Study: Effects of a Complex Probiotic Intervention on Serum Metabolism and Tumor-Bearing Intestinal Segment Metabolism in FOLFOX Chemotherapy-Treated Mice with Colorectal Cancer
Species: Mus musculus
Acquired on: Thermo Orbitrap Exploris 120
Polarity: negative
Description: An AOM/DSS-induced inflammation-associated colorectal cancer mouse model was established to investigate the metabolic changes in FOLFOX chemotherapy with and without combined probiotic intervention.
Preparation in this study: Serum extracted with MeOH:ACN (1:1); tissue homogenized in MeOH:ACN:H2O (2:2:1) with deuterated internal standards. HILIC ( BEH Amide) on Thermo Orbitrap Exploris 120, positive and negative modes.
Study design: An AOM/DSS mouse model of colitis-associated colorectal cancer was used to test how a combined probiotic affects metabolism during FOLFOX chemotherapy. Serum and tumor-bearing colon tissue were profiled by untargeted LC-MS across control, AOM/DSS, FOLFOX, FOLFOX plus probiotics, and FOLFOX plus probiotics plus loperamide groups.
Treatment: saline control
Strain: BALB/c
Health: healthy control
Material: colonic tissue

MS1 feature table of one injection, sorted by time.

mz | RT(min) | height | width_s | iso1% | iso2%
269.017 | 3.27 | 3.4e5 | 3 | - | -
165.019 | 3.27 | 3.2e5 | 8 | - | -
230.038 | 3.27 | 2.9e5 | 2 | - | -
236.004 | 3.27 | 2.8e5 | 7 | - | -
504.085 | 3.27 | 2.7e5 | 2 | - | -
135.970 | 3.27 | 2.4e5 | 10 | - | -
316.043 | 3.27 | 1.9e5 | 3 | - | -
284.016 | 3.27 | 1.8e5 | 4 | - | -
330.040 | 3.27 | 1.8e5 | 3 | - | -
133.014 | 3.27 | 1.7e5 | 12 | - | -
238.011 | 3.27 | 1.5e5 | 3 | - | -
130.050 | 3.28 | 1.6e6 | 3 | - | -
175.072 | 3.28 | 1.5e6 | 3 | - | -
216.098 | 3.28 | 1.2e6 | 3 | - | -
272.018 | 3.28 | 6.5e5 | 3 | - | -
262.954 | 3.28 | 4.2e5 | 2 | - | -
462.091 | 3.28 | 4.2e5 | 3 | - | -
360.988 | 3.28 | 3.6e5 | 6 | - | -
161.056 | 3.29 | 5.9e5 | 3 | - | -
101.980 | 3.29 | 2.8e5 | 2 | - | -
434.947 | 3.29 | 2.1e5 | 3 | - | -
116.928 | 3.29 | 1.9e5 | 5 | - | -
327.045 | 3.30 | 2.0e6 | 3 | - | -
604.018 | 3.30 | 1.4e6 | 2 | - | -
199.069 | 3.30 | 1.2e6 | 3 | - | -
686.020 | 3.30 | 1.2e6 | 2 | - | -
409.048 | 3.30 | 1.0e6 | 3 | - | -
456.043 | 3.30 | 8.9e5 | 3 | - | -
538.046 | 3.30 | 8.3e5 | 2 | - | -
374.040 | 3.30 | 7.9e5 | 3 | - | -
768.023 | 3.30 | 7.2e5 | 3 | - | -
491.050 | 3.30 | 6.9e5 | 3 | - | -
601.485 | 3.30 | 6.2e5 | 2 | - | -
791.981 | 3.30 | 4.8e5 | 3 | - | -
292.038 | 3.30 | 3.7e5 | 2 | - | -
733.937 | 3.30 | 3.5e5 | 11 | - | -
385.234 | 3.30 | 2.2e5 | 6 | - | -
524.994 | 3.30 | 1.9e5 | 15 | - | -
243.059 | 3.30 | 1.9e5 | 2 | - | -
252.045 | 3.31 | 2.2e6 | 3 | - | -
821.000 | 3.31 | 1.9e6 | 4 | 21 | -
680.955 | 3.31 | 1.6e6 | 13 | - | -
580.056 | 3.31 | 1.5e6 | 3 | - | -
173.017 | 3.31 | 1.5e6 | 4 | - | -
627.974 | 3.31 | 1.3e6 | 5 | - | -
586.972 | 3.31 | 1.3e6 | 9 | - | -
762.958 | 3.31 | 1.2e6 | 9 | 35 | -
591.022 | 3.31 | 1.2e6 | 7 | 20 | -
709.978 | 3.31 | 1.2e6 | 3 | - | -
903.002 | 3.31 | 1.2e6 | 3 | 18 | -
615.992 | 3.31 | 1.2e6 | 4 | 43 | -
844.960 | 3.31 | 1.1e6 | 5 | - | -
696.987 | 3.31 | 1.1e6 | 12 | - | -
662.059 | 3.31 | 9.7e5 | 3 | - | -
926.964 | 3.31 | 9.5e5 | 3 | 26 | -
668.975 | 3.31 | 9.4e5 | 3 | - | -
697.995 | 3.31 | 9.0e5 | 3 | - | -
750.978 | 3.31 | 8.1e5 | 3 | - | -
402.998 | 3.31 | 7.8e5 | 5 | - | -
533.989 | 3.31 | 7.8e5 | 3 | - | -
606.968 | 3.31 | 7.7e5 | 11 | - | -
647.970 | 3.31 | 7.1e5 | 9 | - | -
778.990 | 3.31 | 6.9e5 | 5 | 32 | -
721.956 | 3.31 | 6.8e5 | 5 | - | -
553.986 | 3.31 | 6.8e5 | 5 | - | -
803.957 | 3.31 | 6.6e5 | 2 | - | -
594.988 | 3.31 | 6.3e5 | 4 | - | -
455.012 | 3.31 | 6.1e5 | 3 | - | -
797.039 | 3.31 | 5.7e5 | 3 | - | -
884.953 | 3.31 | 5.5e5 | 3 | 79 | -
985.006 | 3.31 | 5.3e5 | 3 | - | -
320.996 | 3.31 | 5.1e5 | 4 | - | -
635.990 | 3.31 | 5.1e5 | 3 | - | -
688.971 | 3.31 | 4.9e5 | 5 | - | -
485.001 | 3.31 | 4.9e5 | 5 | - | -
628.475 | 3.31 | 4.7e5 | 5 | - | -
389.999 | 3.31 | 4.7e5 | 4 | - | -
815.940 | 3.31 | 4.5e5 | 3 | - | -
774.939 | 3.31 | 3.8e5 | 5 | - | -
116.972 | 3.31 | 3.7e5 | 5 | - | -
860.993 | 3.31 | 3.6e5 | 5 | - | -
512.985 | 3.31 | 3.6e5 | 9 | - | -
209.004 | 3.31 | 3.6e5 | 4 | - | -
669.476 | 3.31 | 3.5e5 | 3 | - | -
337.235 | 3.31 | 3.3e5 | 6 | - | -
657.496 | 3.31 | 3.3e5 | 3 | - | -
950.925 | 3.31 | 3.2e5 | 4 | - | -
710.478 | 3.31 | 3.1e5 | 5 | - | -
763.460 | 3.31 | 3.0e5 | 5 | 142 | -
700.953 | 3.31 | 2.9e5 | 9 | - | -
575.492 | 3.31 | 2.7e5 | 8 | - | -
822.977 | 3.31 | 2.5e5 | 5 | - | -
740.975 | 3.31 | 2.5e5 | 5 | - | -
966.956 | 3.31 | 2.4e5 | 3 | - | -
681.457 | 3.31 | 2.4e5 | 9 | - | -
73.000 | 3.31 | 2.2e5 | 4 | - | -
361.235 | 3.31 | 1.7e5 | 7 | - | -
728.042 | 3.33 | 2.2e6 | 3 | 21 | -
704.081 | 3.33 | 1.9e6 | 2 | - | -
810.045 | 3.33 | 1.3e6 | 3 | - | -
373.009 | 3.33 | 1.1e6 | 3 | - | -
119.016 | 3.33 | 1.0e6 | 5 | - | -
892.048 | 3.33 | 9.5e5 | 3 | - | -
745.500 | 3.33 | 8.9e5 | 2 | - | -
291.006 | 3.33 | 7.5e5 | 4 | - | -
171.027 | 3.33 | 7.3e5 | 5 | - | -
663.497 | 3.33 | 7.3e5 | 3 | 42 | -
974.051 | 3.33 | 6.2e5 | 2 | - | -
633.487 | 3.33 | 5.3e5 | 3 | - | -
295.019 | 3.33 | 5.0e5 | 3 | - | -
757.481 | 3.33 | 4.5e5 | 5 | - | -
1008.968 | 3.33 | 3.8e5 | 4 | - | -
567.004 | 3.33 | 3.7e5 | 3 | - | -
553.009 | 3.33 | 3.7e5 | 3 | - | -
704.999 | 3.33 | 3.5e5 | 3 | - | -
998.013 | 3.33 | 3.5e5 | 3 | - | -
916.009 | 3.33 | 3.4e5 | 3 | - | -
798.483 | 3.33 | 3.4e5 | 3 | - | -
832.026 | 3.33 | 3.3e5 | 3 | - | -
377.021 | 3.33 | 3.1e5 | 4 | - | -
363.250 | 3.33 | 2.3e5 | 6 | - | -
472.002 | 3.33 | 2.1e5 | 5 | - | -
124.001 | 3.33 | 1.5e5 | 6 | - | -
648.472 | 3.33 | 1.5e5 | 10 | - | -
646.039 | 3.34 | 2.3e6 | 3 | 17 | -
316.049 | 3.34 | 2.1e6 | 3 | - | -
398.051 | 3.34 | 2.1e6 | 3 | - | -
480.054 | 3.34 | 2.0e6 | 3 | 15 | -
365.115 | 3.34 | 1.8e6 | 3 | - | -
447.118 | 3.34 | 1.7e6 | 3 | - | -
529.121 | 3.34 | 1.5e6 | 3 | - | -
234.046 | 3.34 | 1.5e6 | 3 | - | -
562.057 | 3.34 | 1.3e6 | 3 | - | -
282.056 | 3.34 | 1.3e6 | 3 | - | -
364.058 | 3.34 | 1.3e6 | 3 | - | -
564.036 | 3.34 | 1.2e6 | 4 | 18 | -
229.079 | 3.34 | 1.2e6 | 3 | - | -
179.037 | 3.34 | 1.2e6 | 3 | - | -
246.108 | 3.34 | 1.1e6 | 3 | - | -
446.061 | 3.34 | 9.1e5 | 3 | - | -
152.044 | 3.34 | 8.8e5 | 3 | - | -
622.495 | 3.34 | 7.9e5 | 3 | - | -
233.085 | 3.34 | 6.3e5 | 3 | - | -
482.034 | 3.34 | 6.2e5 | 3 | - | -
668.021 | 3.34 | 5.9e5 | 3 | - | -
528.064 | 3.34 | 5.5e5 | 3 | - | -
834.005 | 3.34 | 5.4e5 | 3 | - | -
750.024 | 3.34 | 5.3e5 | 3 | - | -
752.004 | 3.34 | 4.8e5 | 3 | - | -
644.060 | 3.34 | 4.7e5 | 3 | - | -
159.029 | 3.34 | 4.5e5 | 3 | - | -
122.022 | 3.34 | 4.5e5 | 11 | - | -
621.507 | 3.34 | 4.4e5 | 3 | - | -
716.480 | 3.34 | 4.3e5 | 3 | - | -
675.478 | 3.34 | 4.1e5 | 3 | - | -
674.489 | 3.34 | 3.2e5 | 3 | - | -
586.018 | 3.34 | 3.1e5 | 4 | - | -
400.031 | 3.34 | 3.1e5 | 3 | - | -
177.040 | 3.34 | 3.0e5 | 5 | - | -
610.066 | 3.34 | 2.5e5 | 3 | - | -
610.515 | 3.34 | 2.1e5 | 3 | - | -
82.004 | 3.34 | 2.0e5 | 7 | - | -
155.032 | 3.34 | 2.0e5 | 6 | - | -
645.468 | 3.34 | 1.9e5 | 5 | - | -
259.090 | 3.35 | 1.8e6 | 3 | - | -
285.048 | 3.35 | 1.8e6 | 3 | - | -
155.001 | 3.35 | 1.3e6 | 5 | - | -
299.016 | 3.35 | 1.2e6 | 5 | - | -
152.995 | 3.35 | 1.1e6 | 3 | - | -
241.011 | 3.35 | 1.0e6 | 2 | - | -
87.008 | 3.35 | 8.3e5 | 5 | - | -
154.947 | 3.35 | 7.8e5 | 5 | - | -
299.027 | 3.35 | 7.7e5 | 3 | - | -
162.980 | 3.35 | 7.5e5 | 4 | - | -
268.022 | 3.35 | 7.2e5 | 2 | - | -
297.048 | 3.35 | 6.6e5 | 3 | - | -
304.043 | 3.35 | 6.3e5 | 2 | - | -
226.011 | 3.35 | 5.3e5 | 2 | - | -
232.093 | 3.35 | 4.9e5 | 3 | - | -
190.035 | 3.35 | 4.8e5 | 5 | - | -
592.486 | 3.35 | 4.1e5 | 4 | - | -
581.494 | 3.35 | 3.7e5 | 3 | - | -
314.027 | 3.35 | 3.5e5 | 2 | - | -
281.017 | 3.35 | 3.4e5 | 3 | - | -
313.042 | 3.35 | 3.4e5 | 4 | - | -
313.030 | 3.35 | 3.4e5 | 4 | - | -
330.058 | 3.35 | 3.1e5 | 3 | - | -
551.484 | 3.35 | 3.0e5 | 3 | - | -
329.026 | 3.35 | 2.9e5 | 3 | - | -
670.001 | 3.35 | 2.8e5 | 3 | - | -
166.983 | 3.35 | 2.7e5 | 5 | - | -
634.475 | 3.35 | 2.6e5 | 4 | - | -
504.016 | 3.35 | 2.2e5 | 4 | - | -
728.459 | 3.35 | 2.1e5 | 3 | - | -
102.019 | 3.35 | 2.1e5 | 4 | - | -
686.471 | 3.35 | 1.9e5 | 4 | - | -
191.019 | 3.36 | 1.2e6 | 3 | - | -
281.107 | 3.36 | 1.1e6 | 4 | - | -
165.040 | 3.36 | 1.1e6 | 3 | - | -
172.957 | 3.36 | 1.0e6 | 3 | - | -
